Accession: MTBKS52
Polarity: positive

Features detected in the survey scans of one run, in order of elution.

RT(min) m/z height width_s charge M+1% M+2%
17.42 399.306 2.5e1 3 - - -
17.42 537.504 2.2e1 3 - - -
17.43 618.599 4.7e1 7 - - -
17.43 648.641 4.6e1 5 - - -
17.43 635.627 3.4e1 4 - - -
17.43 520.487 2.4e1 10 - - -
17.43 157.087 1.0e1 12 - - -
17.43 746.570 7.1e0 5 - - -
17.44 684.646 3.1e1 6 - - -
17.44 587.536 3.0e1 7 - - -
17.44 655.609 2.5e1 5 - - -
17.44 573.508 2.4e1 7 - - -
17.44 734.742 1.8e1 3 - - -
17.45 592.581 4.9e1 12 - - -
17.45 610.619 3.9e1 5 - - -
17.45 615.554 3.4e1 15 - - -
17.45 652.677 3.4e1 7 - - -
17.45 565.553 2.9e1 13 - - -
17.45 510.499 2.7e1 4 - - -
17.45 112.088 1.1e1 5 - - -
17.45 454.438 8.1e0 9 - - -
17.45 576.540 3.6e1 8 - - -
17.45 712.673 1.5e1 4 - - -
17.45 479.427 7.4e0 3 - - -
17.46 550.534 4.2e1 5 - - -
17.46 662.640 4.2e1 5 - - -
17.46 552.551 4.2e1 5 - - -
17.46 589.542 3.1e1 6 - - -
17.46 339.349 2.3e1 7 - - -
17.46 597.628 2.0e1 4 - - -
17.47 631.587 3.0e1 6 - - -
17.47 536.519 3.0e1 11 - - -
17.47 574.529 3.0e1 4 - - -
17.47 695.672 2.4e1 5 - - -
17.47 549.528 2.1e1 7 - - -
17.47 640.585 2.0e1 6 - - -
17.47 746.707 1.1e1 6 - - -
17.48 566.566 5.0e1 11 - - -
17.48 601.549 3.1e1 4 - - -
17.48 553.542 2.7e1 4 - - -
17.48 522.497 2.4e1 3 - - -
17.48 573.518 2.1e1 4 - - -
17.48 498.502 1.7e1 7 - - -
17.49 638.643 3.8e1 4 - - -
17.49 702.693 3.5e1 6 - - -
17.49 549.516 2.7e1 7 - - -
17.49 158.969 2.4e1 4 - - -
17.49 505.436 1.2e1 4 - - -
17.50 646.621 4.3e1 5 - - -
17.50 650.664 4.1e1 7 - - -
17.50 581.588 3.2e1 5 - - -
17.50 498.507 1.7e1 3 - - -
17.50 443.338 1.7e1 2 - - -
17.50 598.497 1.4e1 5 - - -
17.50 331.206 1.2e1 3 - - -
17.50 136.021 1.1e1 5 - - -
17.50 590.571 4.1e1 7 - - -
17.50 644.614 3.3e1 7 - - -
17.50 226.951 2.7e1 5 - - -
17.50 534.507 2.5e1 8 - - -
17.50 724.647 1.8e1 5 - - -
17.50 740.690 1.4e1 4 - - -
17.51 620.612 5.0e1 9 - - -
17.51 632.608 4.1e1 4 - - -
17.51 273.173 3.9e1 11 - - -
17.51 562.540 3.8e1 4 - - -
17.51 602.565 3.7e1 5 - - -
17.51 540.550 3.3e1 3 - - -
17.51 567.559 3.2e1 8 - - -
17.51 670.625 2.3e1 5 - - -
17.51 315.174 1.1e1 7 - - -
17.51 749.755 8.1e0 5 - - -
17.52 593.584 4.1e1 6 - - -
17.52 607.583 3.7e1 6 - - -
17.52 600.542 2.5e1 4 - - -
17.52 463.396 8.1e0 5 - - -
17.53 633.617 3.8e1 3 - - -
17.53 607.603 3.3e1 4 - - -
17.53 538.540 3.2e1 7 - - -
17.53 690.684 3.2e1 3 - - -
17.53 651.641 3.1e1 5 - - -
17.53 546.505 3.1e1 4 - - -
17.53 551.523 2.2e1 6 - - -
17.53 601.560 2.2e1 4 - - -
17.53 124.092 1.4e1 16 - - -
17.53 505.448 1.2e1 4 - - -
17.54 524.524 3.3e1 5 - - -
17.54 663.662 3.3e1 10 - - -
17.54 591.570 2.8e1 10 - - -
17.54 215.130 1.9e1 5 - - -
17.55 592.586 5.1e1 6 - - -
17.55 526.537 2.6e1 9 - - -
17.55 399.319 1.9e1 5 - - -
17.55 731.655 1.7e1 3 - - -
17.55 112.092 1.3e1 5 - - -
17.56 636.649 5.0e1 8 - - -
17.56 576.560 3.7e1 5 - - -
17.56 716.704 2.2e1 4 - - -
17.56 555.581 1.6e1 3 - - -
17.56 584.628 1.4e1 5 - - -
17.56 676.666 4.1e1 10 - - -
17.56 619.597 3.3e1 3 - - -
17.56 530.478 1.3e1 9 - - -
17.57 623.631 2.9e1 3 - - -
17.57 643.596 2.0e1 4 - - -
17.57 547.488 2.0e1 4 - - -
17.57 542.584 1.9e1 4 - - -
17.57 710.683 1.8e1 4 - - -
17.58 201.236 3.9e1 4 - - -
17.58 560.524 2.8e1 7 - - -
17.58 128.150 2.5e1 4 - - -
17.58 690.701 2.5e1 8 - - -
17.58 600.534 2.0e1 5 - - -
17.58 217.109 1.9e1 3 - - -
17.60 273.169 4.4e1 9 - - -
17.60 145.985 3.2e1 7 - - -
17.60 644.612 3.0e1 4 - - -
17.60 652.686 2.6e1 4 - - -
17.60 626.654 1.6e1 5 - - -
17.61 632.596 4.4e1 3 - - -
17.61 646.616 4.4e1 6 - - -
17.61 538.532 2.6e1 5 - - -
17.61 401.933 1.9e1 4 - - -
17.61 604.571 3.9e1 6 - - -
17.61 628.580 3.2e1 13 - - -
17.61 605.898 2.3e1 8 - - -
17.61 728.687 1.8e1 7 - - -
17.62 616.591 3.8e1 6 - - -
17.62 658.629 3.5e1 9 - - -
17.62 537.921 2.3e1 4 - - -
17.62 666.810 2.0e1 6 - - -
17.62 585.502 1.2e1 5 - - -
17.63 605.581 4.7e1 4 - - -
17.63 582.585 3.4e1 5 - - -
17.63 634.879 3.3e1 6 - - -
17.63 631.595 3.0e1 9 - - -
17.63 510.507 1.5e1 7 - - -
17.63 575.413 1.3e1 3 - - -
17.64 498.910 3.9e1 9 - - -
17.64 638.658 3.5e1 6 - - -
17.64 536.511 3.2e1 7 - - -
17.64 469.937 3.1e1 5 - - -
17.64 588.543 3.1e1 8 - - -
17.64 696.662 2.9e1 11 - - -
17.64 124.087 1.1e1 8 - - -
17.65 566.889 3.5e1 9 - - -
17.65 702.862 3.2e1 4 - - -
17.65 670.612 2.9e1 4 - - -
17.65 522.504 2.3e1 5 - - -
17.65 549.531 2.2e1 3 - - -
17.65 542.537 1.7e1 5 - - -
17.65 529.448 1.1e1 4 - - -
17.66 623.609 3.7e1 6 - - -
17.66 577.538 3.2e1 6 - - -
17.66 687.649 2.7e1 6 - - -
17.66 217.108 2.0e1 4 - - -
17.66 613.548 1.9e1 6 - - -
17.66 326.877 1.8e1 4 - - -
17.66 558.510 1.7e1 8 - - -
17.67 607.592 3.9e1 7 - - -
17.67 629.587 2.8e1 5 - - -
17.67 661.646 2.3e1 3 - - -
17.67 406.342 1.8e1 11 - - -
17.67 748.731 1.4e1 4 - - -
17.67 564.548 4.7e1 7 - - -
17.67 554.568 3.9e1 14 - - -
17.67 576.544 3.8e1 6 - - -
17.67 579.564 3.2e1 10 - - -
17.67 553.543 2.9e1 9 - - -
17.67 512.516 2.4e1 6 - - -
17.67 605.883 1.6e1 6 - - -
17.67 102.089 1.6e1 4 - - -
17.67 242.930 1.3e1 4 - - -
17.67 525.530 1.2e1 5 - - -
17.68 580.576 5.3e1 6 - - -
17.68 606.596 5.0e1 8 - - -
17.68 641.589 2.3e1 3 - - -
17.68 655.623 2.3e1 6 - - -
17.69 648.636 5.2e1 7 - - -
17.69 590.569 4.5e1 5 - - -
17.69 605.567 4.3e1 2 - - -
17.69 593.583 4.3e1 11 - - -
17.69 550.533 3.6e1 8 - - -
17.69 548.520 3.3e1 6 - - -
17.69 339.355 1.6e1 5 - - -
17.69 571.494 1.6e1 5 - - -
17.69 494.468 1.2e1 4 - - -
17.69 294.948 9.1e0 4 - - -
17.70 645.606 3.8e1 6 - - -
17.70 688.651 3.6e1 6 - - -
17.70 551.534 3.6e1 10 - - -
17.70 540.546 3.4e1 6 - - -
17.70 672.636 3.3e1 12 - - -
17.70 666.678 2.9e1 4 - - -
17.70 668.627 2.6e1 5 - - -
17.70 549.507 2.4e1 9 - - -
17.70 215.130 1.9e1 7 - - -
17.70 535.496 1.6e1 3 - - -
17.71 602.566 4.4e1 7 - - -
17.71 637.641 3.9e1 5 - - -
17.71 568.573 3.6e1 4 - - -
17.71 692.695 3.3e1 5 - - -
17.71 521.485 2.1e1 3 - - -
17.71 520.491 2.0e1 6 - - -
17.71 130.090 7.5e0 3 - - -
17.72 634.632 4.7e1 4 - - -
17.72 660.645 4.1e1 12 - - -
17.72 413.276 3.7e1 3 - - -
17.72 609.622 3.3e1 4 - - -
17.72 250.183 1.1e1 4 - - -
17.72 594.601 4.5e1 7 - - -
17.72 536.522 3.3e1 8 - - -
17.72 674.663 3.2e1 3 - - -
17.72 573.499 1.9e1 6 - - -
17.73 630.597 3.7e1 9 - - -
17.73 579.558 3.6e1 5 - - -
17.73 661.634 3.0e1 4 - - -
17.73 599.538 2.6e1 6 - - -
17.73 686.660 2.5e1 5 - - -
17.73 102.097 8.1e0 3 - - -
17.74 566.574 4.9e1 5 - - -
17.74 624.654 3.2e1 5 - - -
17.74 391.295 9.1e0 4 - - -
17.74 719.730 6.6e0 4 - - -
17.75 609.610 3.5e1 7 - - -
17.75 511.515 1.4e1 4 - - -
17.76 555.571 2.7e1 3 - - -
17.76 655.581 2.7e1 5 - - -
17.76 136.029 1.0e1 4 - - -
17.77 636.639 4.8e1 6 - - -
17.77 568.581 3.9e1 4 - - -
17.77 563.534 3.5e1 14 - - -
17.77 658.634 3.0e1 3 - - -
17.77 673.634 2.9e1 5 - - -
17.77 529.440 1.2e1 4 - - -
17.78 633.612 4.5e1 6 - - -
17.78 647.621 3.2e1 5 - - -
17.78 742.730 1.1e1 6 - - -
17.78 760.736 1.1e1 4 - - -
17.78 620.601 4.4e1 3 - - -
17.78 583.606 1.7e1 5 - - -
17.78 147.937 8.1e0 4 - - -
17.79 538.532 3.2e1 2 - - -
17.79 640.635 2.8e1 5 - - -
17.80 676.691 2.6e1 3 - - -
17.81 527.860 4.9e1 3 - - -
17.82 375.809 3.7e1 4 - - -
17.82 443.805 1.7e1 3 - - -
17.83 195.994 2.1e1 3 - - -
17.85 358.820 5.0e1 8 - - -
17.85 147.967 3.9e1 3 - - -
17.85 300.896 3.7e1 4 - - -
17.85 155.977 2.2e1 5 - - -
17.86 359.812 2.0e1 4 - - -
17.87 139.471 2.0e1 4 - - -
17.88 272.893 3.7e1 5 - - -
17.88 458.748 3.5e1 5 - - -
17.88 446.717 2.7e1 4 - - -
17.88 397.739 1.6e1 4 - - -
17.88 413.741 1.2e1 3 - - -
17.88 133.934 2.8e1 6 - - -
17.88 343.826 8.6e0 4 - - -
17.89 174.958 4.9e1 3 - - -
17.89 199.987 3.9e1 5 - - -
17.89 283.911 2.0e1 5 - - -
17.89 295.863 1.6e1 4 - - -
17.89 197.932 8.1e0 4 - - -
17.91 270.895 4.9e1 7 - - -
17.91 420.794 3.4e1 5 - - -
17.91 140.956 3.4e1 4 - - -
17.91 477.713 1.1e1 4 - - -
17.91 225.890 8.1e0 5 - - -
17.92 117.940 2.6e1 3 - - -
17.92 143.959 2.3e1 4 - - -
17.92 271.895 1.6e1 4 - - -
17.92 129.950 1.3e1 6 - - -
17.92 100.016 1.2e1 5 - - -
17.93 112.961 5.3e1 7 - - -
17.93 169.984 5.1e1 10 - - -
17.93 127.455 1.9e1 8 - - -
17.93 117.965 8.4e0 5 - - -
17.94 149.956 4.8e1 11 - - -
17.94 299.906 3.9e1 3 - - -
17.94 187.959 1.9e1 9 - - -
17.94 291.866 1.6e1 6 - - -
17.94 110.522 3.6e1 13 - - -
17.95 256.892 2.5e1 6 - - -
17.95 103.957 1.0e1 3 - - -
17.95 167.980 1.0e1 4 - - -
17.96 406.797 2.4e1 4 - - -
17.96 301.894 2.0e1 5 - - -
17.96 361.810 1.5e1 6 - - -
17.96 125.472 1.2e1 10 - - -
17.96 170.979 9.2e0 5 - - -
17.96 365.810 8.1e0 5 - - -
17.97 131.975 2.2e1 7 - - -
17.97 125.972 1.8e1 3 - - -
17.97 230.887 1.7e1 4 - - -
17.97 148.474 1.5e1 11 - - -
17.98 171.996 5.3e1 16 - - -
17.98 259.896 4.2e1 6 - - -
17.98 201.009 3.2e1 6 - - -
17.98 146.980 2.4e1 7 - - -
17.98 295.890 1.8e1 3 - - -
17.98 109.022 1.7e1 13 - - -
17.98 217.867 1.7e1 5 - - -
17.98 113.020 8.1e0 5 - - -
17.99 263.871 3.6e1 9 - - -
17.99 136.463 1.5e1 4 - - -
17.99 117.961 1.2e1 5 - - -
17.99 144.988 2.7e1 3 - - -
17.99 153.981 1.4e1 2 - - -
17.99 151.951 1.4e1 4 - - -
17.99 714.564 7.1e0 5 - - -
18.00 512.834 3.5e1 8 - - -
18.00 100.508 1.9e1 7 - - -
18.00 130.013 9.1e0 6 - - -
18.01 494.810 2.9e1 5 - - -
18.02 285.900 2.5e1 4 - - -
18.02 509.728 2.2e1 4 - - -
18.02 305.893 1.8e1 4 - - -
18.02 306.895 1.1e1 5 - - -
18.02 206.431 8.1e0 5 - - -
18.03 147.973 5.2e1 9 - - -
18.03 480.726 2.9e1 10 - - -
18.03 270.892 1.8e1 4 - - -
18.03 129.959 1.4e1 5 - - -
18.03 598.657 8.1e0 7 - - -
18.03 552.645 7.1e0 3 - - -
18.03 112.522 6.1e0 7 - - -
18.04 288.891 2.1e1 6 - - -
18.04 180.994 2.0e1 3 - - -
18.05 169.983 4.2e1 6 - - -
18.05 238.376 1.8e1 5 - - -
18.05 364.800 1.4e1 4 - - -
18.06 176.976 1.5e1 5 - - -
18.06 230.892 1.4e1 5 - - -
18.06 223.995 1.3e1 4 - - -
18.06 160.975 6.1e0 5 - - -
18.07 244.873 2.8e1 13 - - -
18.07 288.902 1.7e1 2 - - -
18.07 127.459 1.0e1 5 - - -
18.07 148.980 8.1e0 4 - - -
18.08 260.882 2.5e1 4 - - -
18.08 113.020 1.1e1 4 - - -
18.09 100.012 8.1e0 5 - - -
18.10 131.974 1.8e1 7 - - -
18.10 136.466 1.0e1 4 - - -
18.11 145.933 3.0e1 3 - - -
18.11 316.801 8.1e0 3 - - -
18.11 110.961 6.1e0 3 - - -
18.13 318.797 3.0e1 10 - - -
18.14 581.654 8.1e0 5 - - -
18.15 481.738 9.5e0 5 - - -
18.16 108.967 1.2e1 5 - - -
18.16 126.961 1.0e1 4 - - -
18.17 597.662 8.1e0 3 - - -
18.18 145.937 3.4e1 7 - - -
18.18 141.004 1.3e1 4 - - -
18.19 156.975 1.7e1 4 - - -
18.19 144.987 1.3e1 8 - - -
18.20 275.893 2.7e1 4 - - -
18.21 256.896 2.3e1 3 - - -
18.21 363.798 3.8e1 4 - - -
18.21 107.951 7.2e0 5 - - -
18.24 126.970 1.5e1 4 - - -
18.24 131.933 1.0e1 4 - - -
18.25 408.798 3.7e1 6 - - -
18.26 414.750 1.0e1 4 - - -
18.26 108.964 9.1e0 7 - - -
18.27 139.964 5.1e1 6 - - -
18.27 146.940 6.1e0 4 - - -
18.27 512.820 1.4e1 4 - - -
18.27 187.965 1.1e1 4 - - -
18.29 183.987 6.8e0 4 - - -
18.30 115.970 3.3e1 9 - - -
18.30 156.969 1.6e1 5 - - -
18.30 260.894 8.1e0 5 - - -
18.31 100.511 1.4e1 7 - - -
18.32 244.866 1.4e1 4 - - -
18.32 338.852 1.1e1 4 - - -
18.32 101.973 6.4e0 5 - - -
18.33 287.894 2.9e1 4 - - -
18.33 235.873 1.2e1 6 - - -
18.34 241.892 1.5e1 4 - - -
18.34 151.948 7.6e0 4 - - -
18.36 263.875 2.2e1 3 - - -
18.36 110.017 1.3e1 3 - - -
18.37 159.970 3.9e1 6 - - -
18.37 264.869 6.7e0 5 - - -
18.38 112.960 1.6e1 9 - - -
18.38 154.970 1.4e1 5 - - -
18.38 118.948 2.0e1 5 - - -
18.38 363.789 1.7e1 4 - - -
18.38 131.936 9.1e0 5 - - -
18.39 156.968 1.6e1 4 - - -
18.41 451.789 7.1e0 4 - - -
18.43 117.964 6.1e0 5 - - -
18.44 117.937 2.3e1 22 - - -
18.46 142.966 3.8e1 5 - - -
